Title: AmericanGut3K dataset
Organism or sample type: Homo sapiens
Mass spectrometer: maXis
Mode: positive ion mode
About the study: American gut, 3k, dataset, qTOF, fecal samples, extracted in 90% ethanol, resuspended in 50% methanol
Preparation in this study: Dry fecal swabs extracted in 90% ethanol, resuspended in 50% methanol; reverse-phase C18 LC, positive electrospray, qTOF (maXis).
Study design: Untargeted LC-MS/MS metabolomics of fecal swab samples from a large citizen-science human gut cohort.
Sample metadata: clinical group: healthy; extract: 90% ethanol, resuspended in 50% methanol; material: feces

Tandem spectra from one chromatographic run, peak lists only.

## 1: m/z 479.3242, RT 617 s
93.074;8 98.978;4 124.934;7 163.041;5 181.122;4 217.079;4 227.201;5 282.313;5 285.235;7 307.262;8 309.199;5 311.070;4 311.134;16 318.297;4 344.933;7 419.229;5 422.251;4 431.355;4 435.358;4 459.467;7 465.335;8 476.309;4 479.325;100

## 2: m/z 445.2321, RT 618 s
99.082;68 144.080;37 153.977;48 251.192;44 270.191;52 341.190;68 371.234;29 375.014;31 378.317;26 387.030;56 389.232;40 399.242;90 404.029;27 404.968;32 425.312;47 428.306;27 430.331;26 443.055;42 443.155;52 443.302;100

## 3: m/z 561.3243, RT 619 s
87.043;6 90.985;7 165.086;4 191.026;4 282.279;4 299.295;5 304.116;4 310.310;4 311.306;4 327.334;4 330.855;6 351.002;3 351.917;5 361.988;4 382.963;4 389.997;3 427.358;4 451.516;6 457.284;5 510.841;5 515.327;22 546.547;4 558.457;5 558.844;4 559.381;85 559.442;4 559.515;60 561.323;100

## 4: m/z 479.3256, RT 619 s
98.980;10 124.936;32 284.986;7 309.111;6 311.146;25 329.141;7 359.225;9 418.414;7 433.361;5 435.373;5 438.438;5 477.256;11 479.323;100

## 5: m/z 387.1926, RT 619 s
80.950;12 194.960;16 197.862;23 237.108;20 283.155;26 317.195;19 320.950;15 321.237;26 341.193;39 342.196;15 344.182;23 370.281;14 371.336;18 385.255;100 385.290;28

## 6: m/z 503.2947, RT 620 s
98.985;45 184.072;53 206.941;68 267.153;40 267.192;45 338.950;66 355.254;77 368.993;36 373.177;40 413.104;51 437.231;36 440.377;38 457.272;85 457.317;47 485.358;40 485.485;36 500.392;55 501.301;100 501.369;70 501.529;89

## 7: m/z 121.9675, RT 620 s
121.966;100 122.095;12

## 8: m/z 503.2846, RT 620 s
76.079;9 169.162;8 177.148;8 234.193;7 248.209;8 267.159;5 267.201;6 313.202;8 327.026;6 353.236;6 380.213;12 399.240;11 407.990;4 419.834;7 438.195;6 446.242;6 457.277;34 493.499;9 501.336;14 501.380;16 503.287;100

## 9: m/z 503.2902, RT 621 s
85.066;34 133.088;48 168.076;40 175.958;23 177.117;43 184.975;40 202.902;34 337.154;38 353.229;23 357.169;40 385.278;24 399.114;39 437.240;20 445.944;27 457.270;27 458.273;22 463.019;43 495.849;28 500.519;37 501.342;100

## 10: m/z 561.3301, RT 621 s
123.119;6 126.131;5 128.150;5 208.089;3 229.131;5 270.045;8 282.270;4 295.133;5 295.221;4 309.320;5 309.347;6 350.140;4 416.233;5 431.353;4 441.363;9 457.279;4 515.320;17 517.218;7 519.507;4 558.288;4 558.391;5 558.720;4 559.294;12 559.378;77 559.450;5 559.523;35 559.730;4 561.323;100

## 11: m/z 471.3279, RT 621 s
89.065;5 90.974;5 222.804;4 247.013;4 249.140;5 298.048;4 327.300;7 334.263;6 465.690;4 468.550;5 468.805;5 469.224;8 469.300;12 469.358;6 471.328;100

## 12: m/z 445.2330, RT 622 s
83.050;52 102.074;48 103.038;46 166.087;44 183.066;70 249.036;54 265.142;58 353.176;86 353.685;100 354.168;48 377.188;42 390.216;32 390.711;50 391.210;46 399.207;40 400.231;98 443.288;48 443.325;70

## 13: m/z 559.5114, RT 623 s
81.043;15 87.044;20 124.087;24 143.123;11 146.083;15 168.074;16 175.130;9 251.126;12 262.162;11 310.312;9 355.040;12 383.289;12 394.800;9 453.139;18 458.276;15 503.268;10 515.325;25 516.332;42 518.988;18 543.368;12 544.547;12 556.402;13 556.598;15 557.349;10 557.397;14 559.511;100

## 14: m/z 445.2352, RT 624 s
139.079;30 186.104;25 189.166;15 226.952;21 271.146;20 276.952;44 296.193;20 308.952;26 324.651;18 332.255;20 336.867;24 341.196;25 399.230;100 404.983;17 424.086;25 426.318;24 442.324;25 443.238;25 443.306;93

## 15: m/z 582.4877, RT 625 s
138.126;9 165.093;12 166.123;100 166.921;5 167.127;22 175.140;8 205.122;6 217.170;9 242.198;7 242.240;6 266.170;5 297.289;8 298.159;8 302.170;8 323.311;6 325.202;7 348.175;4 398.040;7 431.006;5 448.292;8 472.316;5 523.400;7 526.987;5 559.867;5 569.481;5 580.465;6 580.503;6 582.488;45

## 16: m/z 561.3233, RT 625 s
121.108;4 124.090;4 165.093;6 295.220;4 310.300;3 311.294;6 353.228;4 391.098;4 393.207;3 394.985;6 401.236;5 445.335;4 449.129;4 499.932;4 503.285;3 513.804;3 515.271;4 515.323;5 516.320;6 536.362;5 542.768;7 542.970;3 558.306;8 558.370;8 559.382;91 559.518;98 561.325;100

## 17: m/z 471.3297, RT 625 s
143.954;8 177.926;5 205.189;5 247.055;4 283.178;5 301.992;8 312.765;6 388.794;5 399.157;7 402.373;3 413.002;6 452.815;7 468.563;6 469.254;7 469.399;3 471.327;100

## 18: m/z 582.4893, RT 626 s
138.125;4 165.090;23 166.090;6 166.124;100 167.125;8 430.386;3 525.284;3 579.479;3 582.490;39

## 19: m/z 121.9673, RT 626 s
121.967;100 122.095;16

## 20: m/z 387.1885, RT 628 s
84.046;24 114.879;30 172.159;30 204.924;18 290.843;22 327.267;21 339.968;25 341.191;100 346.993;17 349.007;19 385.126;24 385.251;85

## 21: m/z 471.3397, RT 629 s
163.084;59 226.103;48 370.293;40 401.003;44 433.999;56 469.221;71 469.256;30 469.353;100

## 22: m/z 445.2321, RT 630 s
203.180;46 208.963;46 217.104;32 283.152;42 375.139;27 399.245;100 400.236;24 443.187;35 443.307;97
